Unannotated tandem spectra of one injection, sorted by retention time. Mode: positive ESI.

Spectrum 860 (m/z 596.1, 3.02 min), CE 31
217.1 (11), 245.0 (27), 534.8 (33), 557.9 (12), 562.8 (15), 564.0 (100), 568.7 (48), 582.5 (35), 586.0 (20), 586.9 (53)

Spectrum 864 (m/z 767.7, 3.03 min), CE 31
520.8 (33), 570.5 (40), 644.8 (90), 674.3 (54), 681.7 (44), 687.4 (38), 699.1 (26), 736.5 (41), 755.4 (93), 756.3 (100)

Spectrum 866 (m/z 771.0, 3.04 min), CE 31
452.4 (6), 608.3 (12), 693.3 (42), 694.0 (18), 699.0 (7), 717.1 (31), 720.5 (10), 724.2 (14), 725.9 (7), 726.5 (100)

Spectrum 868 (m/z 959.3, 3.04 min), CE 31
644.7 (38), 763.4 (26), 830.5 (30), 887.3 (26), 888.5 (26), 889.3 (24), 898.6 (32), 915.7 (42), 920.2 (100), 942.7 (33)

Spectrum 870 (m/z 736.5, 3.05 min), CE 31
377.2 (53), 448.2 (26), 476.2 (37), 568.6 (100), 605.4 (35), 679.5 (80), 682.7 (72), 711.5 (26), 717.5 (81), 722.9 (31)

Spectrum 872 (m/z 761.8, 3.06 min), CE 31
478.2 (25), 559.4 (34), 568.7 (75), 679.4 (34), 707.4 (23), 711.0 (67), 711.6 (100), 717.3 (43), 718.0 (28), 748.5 (39)

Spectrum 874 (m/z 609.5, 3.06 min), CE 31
538.4 (11), 559.2 (11), 560.2 (12), 566.0 (14), 568.7 (100), 570.7 (12), 577.2 (19), 595.2 (31), 599.4 (36), 600.2 (13)

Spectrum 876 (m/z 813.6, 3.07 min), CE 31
693.3 (51), 693.9 (26), 717.2 (50), 726.0 (64), 726.8 (100), 766.4 (26), 778.5 (28), 779.5 (12), 791.0 (44), 791.7 (39)

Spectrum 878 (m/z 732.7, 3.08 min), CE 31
377.2 (43), 476.1 (32), 564.0 (100), 600.8 (33), 606.6 (30), 607.4 (26), 656.6 (83), 674.7 (66), 679.3 (75), 712.8 (68)

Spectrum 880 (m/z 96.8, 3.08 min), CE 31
55.1 (34), 67.1 (9), 69.0 (82), 79.1 (100)

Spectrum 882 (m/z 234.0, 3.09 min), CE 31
217.1 (100)

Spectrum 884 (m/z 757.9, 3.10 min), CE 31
478.1 (30), 559.2 (48), 563.9 (95), 577.2 (39), 600.9 (31), 674.6 (57), 703.3 (51), 707.5 (100), 708.2 (70), 712.9 (93)

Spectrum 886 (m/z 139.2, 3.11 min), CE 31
81.2 (4), 83.1 (8), 93.1 (4), 95.2 (4), 107.0 (9), 110.0 (3), 111.1 (50), 112.1 (4), 121.1 (100), 139.2 (74)

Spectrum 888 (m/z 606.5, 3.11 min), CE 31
478.2 (10), 492.3 (8), 535.0 (18), 559.2 (11), 562.7 (12), 564.1 (100), 577.2 (22), 591.6 (14), 594.7 (32), 595.8 (25)

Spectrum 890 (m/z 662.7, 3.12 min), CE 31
217.2 (2), 519.4 (3), 590.4 (7), 599.2 (2), 623.4 (100), 650.6 (23)

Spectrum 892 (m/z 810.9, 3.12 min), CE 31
551.5 (64), 742.1 (50), 744.2 (60), 748.0 (61), 752.2 (48), 761.8 (100), 786.2 (45), 798.1 (62), 798.9 (81), 800.3 (48)

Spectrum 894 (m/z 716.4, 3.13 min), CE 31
521.0 (58), 570.5 (72), 597.1 (24), 605.9 (51), 610.1 (37), 635.0 (25), 651.0 (30), 663.4 (24), 670.0 (100), 702.4 (38)

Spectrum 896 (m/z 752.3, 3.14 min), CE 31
478.2 (29), 556.4 (94), 559.1 (32), 577.2 (28), 666.9 (28), 697.5 (30), 701.6 (42), 702.2 (100), 705.1 (79), 742.4 (27)

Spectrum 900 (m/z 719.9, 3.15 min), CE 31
478.3 (27), 513.4 (33), 514.1 (28), 559.2 (34), 577.3 (24), 662.3 (45), 665.6 (25), 669.9 (100), 699.6 (21), 705.3 (41)

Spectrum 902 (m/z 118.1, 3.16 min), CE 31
72.1 (100)

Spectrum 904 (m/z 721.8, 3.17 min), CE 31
520.9 (49), 570.3 (49), 571.0 (29), 605.9 (55), 617.2 (43), 642.0 (42), 660.4 (49), 663.5 (44), 679.4 (100), 711.5 (54)

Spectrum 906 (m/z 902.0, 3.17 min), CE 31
763.5 (10), 813.8 (14), 816.7 (16), 822.2 (14), 843.3 (20), 852.0 (60), 852.7 (100), 853.7 (13), 855.4 (11), 877.7 (14)

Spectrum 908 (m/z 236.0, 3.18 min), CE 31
159.2 (100), 218.6 (7)

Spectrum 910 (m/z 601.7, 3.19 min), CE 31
426.7 (11), 520.8 (14), 521.4 (12), 542.8 (12), 561.7 (12), 562.4 (12), 565.7 (31), 568.7 (100), 570.5 (42), 577.0 (18)

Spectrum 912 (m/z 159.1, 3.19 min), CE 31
57.1 (26), 61.1 (3), 99.0 (100), 102.3 (3), 103.1 (7), 116.9 (55), 127.1 (2), 140.1 (3), 141.1 (12)

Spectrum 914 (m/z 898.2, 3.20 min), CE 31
763.4 (13), 794.0 (13), 811.8 (12), 817.9 (20), 836.2 (25), 845.1 (100), 845.9 (82), 859.6 (21), 864.1 (13), 878.5 (21)

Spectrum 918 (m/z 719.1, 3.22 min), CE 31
521.4 (29), 563.9 (26), 570.3 (48), 570.9 (38), 606.1 (44), 638.4 (26), 655.8 (32), 663.5 (28), 674.9 (100), 706.8 (38)

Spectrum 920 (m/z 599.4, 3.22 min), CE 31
506.9 (7), 521.0 (18), 542.9 (8), 561.7 (9), 562.8 (35), 564.0 (100), 570.3 (17), 571.0 (15), 577.0 (16), 582.4 (7)

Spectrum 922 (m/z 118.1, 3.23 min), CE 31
72.1 (100)

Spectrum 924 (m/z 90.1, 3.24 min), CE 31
56.2 (2), 57.2 (8), 58.2 (2), 61.3 (34), 62.1 (53), 72.0 (100), 73.0 (4), 90.2 (4)

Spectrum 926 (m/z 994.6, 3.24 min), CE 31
385.1 (4), 822.5 (6), 860.8 (10), 866.5 (100), 883.6 (2), 890.1 (7), 922.0 (2), 927.8 (40), 928.6 (3), 950.3 (8)

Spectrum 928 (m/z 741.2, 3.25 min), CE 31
515.3 (22), 548.3 (16), 623.8 (22), 632.7 (29), 660.7 (21), 668.7 (89), 673.6 (83), 677.3 (43), 682.6 (100), 687.3 (19)

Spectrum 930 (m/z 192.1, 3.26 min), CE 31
123.1 (50), 133.1 (7), 137.1 (46), 147.1 (10), 150.0 (100), 151.1 (12), 163.2 (8), 165.1 (14), 174.1 (9), 192.0 (42)

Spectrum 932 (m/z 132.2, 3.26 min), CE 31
86.1 (100)

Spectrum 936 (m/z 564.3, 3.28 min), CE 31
547.2 (100)

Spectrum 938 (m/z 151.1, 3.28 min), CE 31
107.1 (7), 122.2 (4), 123.1 (100), 124.1 (23)

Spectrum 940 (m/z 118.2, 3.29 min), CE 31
72.1 (100)

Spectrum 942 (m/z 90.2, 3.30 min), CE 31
58.2 (3), 59.3 (3), 60.4 (6), 61.2 (28), 62.0 (77), 72.1 (100), 73.1 (3), 90.0 (4)

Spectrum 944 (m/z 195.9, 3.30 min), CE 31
151.1 (2), 163.9 (100), 177.0 (4), 178.1 (5)

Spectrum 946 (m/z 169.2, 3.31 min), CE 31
123.2 (3), 137.0 (6), 141.1 (7), 150.1 (72), 151.1 (100)

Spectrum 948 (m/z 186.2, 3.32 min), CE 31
110.1 (100), 123.1 (15), 139.1 (22), 140.1 (43), 151.1 (14), 154.1 (13), 157.1 (15), 167.0 (89), 168.3 (55), 169.0 (88)

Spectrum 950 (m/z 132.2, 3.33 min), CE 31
86.1 (100)

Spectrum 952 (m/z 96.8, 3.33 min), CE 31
55.1 (41), 56.1 (2), 67.2 (5), 69.1 (100), 79.1 (93), 88.1 (3), 97.2 (8)

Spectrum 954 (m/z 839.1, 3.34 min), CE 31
586.6 (11), 599.3 (21), 681.5 (17), 686.4 (39), 687.4 (13), 722.0 (14), 731.1 (92), 766.8 (10), 771.7 (11), 780.6 (100)

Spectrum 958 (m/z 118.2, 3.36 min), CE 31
72.1 (100)

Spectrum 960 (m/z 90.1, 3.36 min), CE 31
57.3 (2), 61.0 (25), 62.0 (74), 72.1 (100), 73.1 (7), 90.0 (3)

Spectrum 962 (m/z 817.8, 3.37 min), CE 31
319.1 (85), 387.2 (81), 447.2 (41), 583.4 (78), 649.3 (30), 758.4 (100), 759.1 (91), 760.1 (46), 799.4 (50), 800.3 (43)

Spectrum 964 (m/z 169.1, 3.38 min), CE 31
123.1 (3), 137.0 (8), 141.1 (6), 150.1 (79), 151.1 (100)

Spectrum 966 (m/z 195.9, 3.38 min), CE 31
151.1 (2), 163.9 (100), 177.1 (4), 178.0 (5)

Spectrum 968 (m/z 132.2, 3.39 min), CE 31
86.1 (100)

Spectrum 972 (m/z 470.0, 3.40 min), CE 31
396.1 (100), 397.1 (31), 409.1 (10), 423.1 (36), 425.2 (13), 427.2 (10), 441.4 (9), 451.2 (30), 452.2 (44), 453.1 (11)

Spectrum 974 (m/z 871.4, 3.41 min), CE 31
518.0 (100), 595.3 (36), 708.8 (44), 753.6 (43), 783.6 (32), 820.1 (82), 821.2 (43), 824.6 (59), 846.4 (90), 850.5 (36)

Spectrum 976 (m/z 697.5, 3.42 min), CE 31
513.4 (5), 518.1 (13), 644.7 (8), 645.6 (6), 656.8 (7), 660.1 (100), 665.6 (20), 666.2 (10), 670.3 (6), 685.0 (5)

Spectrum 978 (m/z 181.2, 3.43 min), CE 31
133.1 (52), 134.1 (100), 135.1 (34), 136.1 (4), 149.1 (2), 162.0 (3), 163.1 (2)

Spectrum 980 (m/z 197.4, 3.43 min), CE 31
124.0 (100), 135.1 (4), 152.0 (2), 165.2 (3), 169.3 (4), 170.2 (5), 178.2 (3), 179.1 (21), 180.1 (14), 197.0 (2)

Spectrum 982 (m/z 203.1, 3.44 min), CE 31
114.3 (9), 156.1 (19), 157.3 (5), 158.5 (8), 159.1 (100), 160.1 (13), 167.3 (7), 184.0 (15), 185.1 (23), 186.1 (9)

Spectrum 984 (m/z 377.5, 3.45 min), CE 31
135.2 (33), 243.1 (33), 268.3 (43), 269.3 (47), 312.3 (28), 332.2 (33), 333.1 (52), 334.1 (64), 358.3 (30), 360.3 (100)

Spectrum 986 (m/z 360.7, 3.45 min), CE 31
298.3 (17), 312.2 (40), 313.2 (100), 314.3 (67), 316.4 (32), 317.1 (95), 341.2 (33), 342.2 (66), 343.3 (37), 360.4 (14)

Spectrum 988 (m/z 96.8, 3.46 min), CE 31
55.1 (82), 69.2 (100), 79.2 (44)

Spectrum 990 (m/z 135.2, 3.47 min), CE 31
73.1 (3), 89.2 (100), 107.1 (7), 135.1 (28)

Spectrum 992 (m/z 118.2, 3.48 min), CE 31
72.1 (100)

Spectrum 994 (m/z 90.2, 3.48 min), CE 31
57.1 (3), 58.1 (5), 60.2 (9), 61.3 (24), 62.0 (76), 71.5 (7), 72.2 (100), 73.2 (2), 90.2 (9)

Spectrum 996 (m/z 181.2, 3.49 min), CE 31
132.1 (4), 133.2 (65), 134.1 (100), 135.1 (27), 136.2 (3), 149.1 (3), 161.0 (2), 162.0 (3)

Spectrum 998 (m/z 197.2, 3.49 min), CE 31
124.1 (100), 135.1 (18), 154.1 (14), 163.1 (24), 164.1 (37), 165.0 (22), 169.1 (12), 178.1 (56), 179.1 (74), 180.1 (22)

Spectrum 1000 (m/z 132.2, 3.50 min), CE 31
86.1 (100)

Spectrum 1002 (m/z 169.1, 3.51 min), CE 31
107.1 (2), 123.1 (4), 137.0 (9), 141.2 (7), 150.1 (70), 151.1 (100)

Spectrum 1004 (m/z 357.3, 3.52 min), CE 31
340.1 (77), 340.8 (6), 348.6 (100), 349.3 (2)

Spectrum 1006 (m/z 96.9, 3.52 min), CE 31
55.2 (30), 67.2 (8), 69.1 (80), 79.1 (100), 97.0 (4)

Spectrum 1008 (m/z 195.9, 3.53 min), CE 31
151.1 (2), 154.1 (2), 163.9 (100), 177.1 (6), 178.1 (6)

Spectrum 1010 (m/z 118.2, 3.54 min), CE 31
72.1 (100)

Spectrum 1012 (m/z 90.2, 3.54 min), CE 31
58.2 (2), 60.6 (8), 61.4 (37), 62.1 (55), 72.0 (100), 73.1 (3), 90.1 (3)

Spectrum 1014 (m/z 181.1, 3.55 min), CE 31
132.2 (3), 133.2 (58), 134.2 (100), 135.1 (24), 149.0 (23), 161.1 (3), 162.0 (3), 163.1 (5)

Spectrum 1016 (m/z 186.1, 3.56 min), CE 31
110.1 (77), 123.1 (15), 139.2 (17), 140.1 (25), 151.1 (15), 157.1 (18), 167.1 (100), 168.2 (45), 169.0 (89), 170.1 (12)

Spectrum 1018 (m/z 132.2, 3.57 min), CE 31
86.1 (100)

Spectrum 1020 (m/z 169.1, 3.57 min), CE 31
123.2 (4), 125.1 (4), 137.0 (12), 141.2 (8), 150.1 (83), 151.1 (100)

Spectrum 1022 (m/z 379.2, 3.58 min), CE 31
244.2 (4), 245.2 (7), 360.2 (2), 361.3 (4), 362.1 (67), 370.6 (100)

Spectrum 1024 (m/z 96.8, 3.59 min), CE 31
55.2 (35), 68.2 (5), 69.1 (66), 79.2 (100)

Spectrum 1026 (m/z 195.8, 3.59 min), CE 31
151.1 (3), 163.9 (100), 177.1 (5), 178.1 (5)

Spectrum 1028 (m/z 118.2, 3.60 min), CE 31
72.1 (100)

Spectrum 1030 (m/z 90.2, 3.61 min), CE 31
61.4 (37), 62.2 (52), 72.1 (100), 73.1 (4), 90.1 (5)

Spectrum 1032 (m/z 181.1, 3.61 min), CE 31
132.3 (4), 133.2 (63), 134.1 (100), 135.1 (21), 149.0 (32), 161.1 (3), 162.1 (5), 163.1 (6)

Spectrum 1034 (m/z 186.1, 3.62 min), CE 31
110.1 (77), 123.1 (15), 139.1 (14), 140.1 (10), 151.1 (12), 153.0 (11), 157.1 (18), 167.1 (100), 168.3 (52), 169.0 (75)

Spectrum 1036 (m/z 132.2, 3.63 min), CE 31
86.2 (100)

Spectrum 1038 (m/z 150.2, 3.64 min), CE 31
104.1 (5), 107.1 (66), 121.1 (15), 122.1 (23), 123.2 (100), 130.2 (10), 131.1 (67), 132.1 (79), 133.1 (39), 150.2 (18)

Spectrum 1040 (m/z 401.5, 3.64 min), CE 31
251.5 (3), 383.7 (3), 384.3 (67), 392.7 (100)

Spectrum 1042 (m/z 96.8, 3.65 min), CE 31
55.3 (40), 67.2 (5), 69.2 (89), 79.2 (100), 97.2 (9)

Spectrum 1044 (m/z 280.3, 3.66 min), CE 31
207.2 (6), 219.2 (5), 234.2 (100), 235.2 (16), 236.2 (7)

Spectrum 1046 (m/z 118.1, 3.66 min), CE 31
72.1 (100)

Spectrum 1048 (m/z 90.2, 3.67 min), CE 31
60.8 (14), 62.0 (91), 72.1 (100), 73.2 (2)

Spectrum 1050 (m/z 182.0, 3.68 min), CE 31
133.1 (48), 134.2 (100), 135.1 (39), 136.2 (5), 139.2 (3), 140.1 (24), 149.0 (4), 150.0 (7), 162.0 (3), 163.1 (4)

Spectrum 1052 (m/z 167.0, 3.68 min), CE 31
107.1 (7), 120.1 (100), 121.1 (23), 123.2 (11), 134.9 (77), 138.1 (18), 139.2 (14), 148.3 (11), 149.1 (68), 150.1 (50)

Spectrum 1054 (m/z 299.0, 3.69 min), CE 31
150.1 (100)

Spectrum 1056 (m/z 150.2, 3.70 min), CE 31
107.2 (3), 121.1 (2), 122.2 (13), 123.1 (3), 130.1 (13), 131.1 (83), 132.1 (100), 133.1 (6), 148.2 (6), 150.1 (20)

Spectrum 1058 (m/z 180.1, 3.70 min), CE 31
119.1 (11), 121.1 (18), 132.2 (10), 133.2 (69), 134.2 (83), 135.1 (17), 151.0 (7), 161.1 (100), 162.1 (23), 163.2 (55)

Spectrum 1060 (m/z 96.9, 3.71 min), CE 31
55.2 (50), 57.3 (4), 67.3 (4), 69.1 (75), 79.1 (100), 97.0 (7)

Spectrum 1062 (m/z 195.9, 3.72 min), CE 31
151.0 (2), 163.9 (100), 167.1 (3), 177.1 (4), 178.0 (10), 179.1 (24)

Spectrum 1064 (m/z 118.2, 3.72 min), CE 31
72.1 (100)

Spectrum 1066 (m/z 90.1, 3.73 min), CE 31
57.1 (3), 58.0 (4), 60.6 (6), 61.4 (19), 62.1 (48), 72.1 (100), 90.2 (4)

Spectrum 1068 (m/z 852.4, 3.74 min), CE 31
631.7 (18), 729.7 (25), 756.1 (83), 779.4 (18), 780.2 (23), 786.3 (20), 789.2 (100), 812.0 (28), 834.5 (54), 839.8 (16)

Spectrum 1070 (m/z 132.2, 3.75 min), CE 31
86.2 (100)

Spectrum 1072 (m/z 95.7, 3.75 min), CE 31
62.9 (8), 67.0 (100), 68.0 (14), 78.0 (9), 96.0 (5)

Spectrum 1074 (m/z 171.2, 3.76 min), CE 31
72.2 (12), 89.1 (100), 152.2 (2), 153.2 (3)

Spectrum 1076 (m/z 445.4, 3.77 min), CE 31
229.7 (5), 251.7 (8), 273.6 (7), 295.5 (8), 317.5 (3), 383.9 (2), 392.9 (2), 414.7 (2), 428.3 (100), 436.7 (51)

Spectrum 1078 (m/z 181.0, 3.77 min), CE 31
132.3 (5), 133.2 (61), 134.1 (100), 135.1 (20), 149.0 (26), 160.9 (3), 162.0 (5), 163.1 (7)

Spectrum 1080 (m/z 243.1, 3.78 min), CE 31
172.1 (100), 173.1 (11), 198.1 (78), 199.2 (12), 200.1 (77), 201.0 (8), 216.0 (16), 226.0 (32), 227.0 (5), 243.2 (15)

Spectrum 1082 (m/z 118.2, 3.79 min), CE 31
72.1 (100)

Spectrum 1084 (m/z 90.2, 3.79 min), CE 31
57.1 (3), 58.1 (4), 60.6 (8), 61.9 (88), 72.1 (100), 73.2 (5)

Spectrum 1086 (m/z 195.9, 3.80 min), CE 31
133.2 (2), 135.2 (2), 150.2 (2), 151.0 (4), 154.0 (2), 163.9 (100), 167.1 (3), 177.2 (6), 178.1 (8), 179.1 (3)

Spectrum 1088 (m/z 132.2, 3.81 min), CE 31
86.1 (100)

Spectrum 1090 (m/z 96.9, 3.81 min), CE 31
55.2 (51), 65.2 (7), 67.2 (9), 69.2 (77), 79.2 (100), 97.2 (12)

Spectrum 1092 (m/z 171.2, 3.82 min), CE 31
72.1 (11), 89.1 (100), 125.1 (3), 152.1 (6), 153.1 (6)

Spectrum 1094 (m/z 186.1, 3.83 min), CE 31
110.1 (84), 123.2 (11), 139.1 (14), 140.1 (21), 149.1 (12), 157.0 (24), 167.1 (100), 168.1 (34), 169.0 (78), 170.0 (12)

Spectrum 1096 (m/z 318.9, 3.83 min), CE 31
167.1 (14), 272.1 (37), 273.2 (9), 275.2 (2), 277.0 (3), 286.1 (3), 290.3 (4), 300.2 (100), 301.1 (11), 302.1 (2)

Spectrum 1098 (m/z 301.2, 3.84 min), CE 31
133.1 (65), 134.1 (100), 135.2 (2), 270.2 (2), 271.2 (12)

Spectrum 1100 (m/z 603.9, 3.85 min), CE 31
301.0 (39), 302.1 (100), 303.1 (87), 304.1 (8), 434.9 (6), 455.2 (8), 456.2 (6), 578.4 (7), 585.3 (10), 586.3 (8)

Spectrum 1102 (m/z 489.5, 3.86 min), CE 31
221.1 (6), 229.7 (10), 251.5 (13), 273.7 (12), 295.5 (10), 436.9 (9), 458.8 (10), 471.7 (10), 472.3 (100), 480.7 (19)

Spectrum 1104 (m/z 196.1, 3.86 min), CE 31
149.2 (6), 150.1 (100), 163.9 (23)

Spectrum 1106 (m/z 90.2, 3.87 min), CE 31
57.1 (3), 58.2 (3), 60.1 (3), 61.4 (30), 62.1 (71), 72.0 (100), 73.2 (7), 90.1 (4)

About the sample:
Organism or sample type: Rattus norvegicus
Mass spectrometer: Thermo Q Exactive Orbitrap
Method: positive mode, reversed phase C18-PFP
Material: brain tissue
Sample: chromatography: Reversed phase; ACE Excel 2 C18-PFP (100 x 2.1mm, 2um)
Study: Cocaine administration and withdrawal
Accession: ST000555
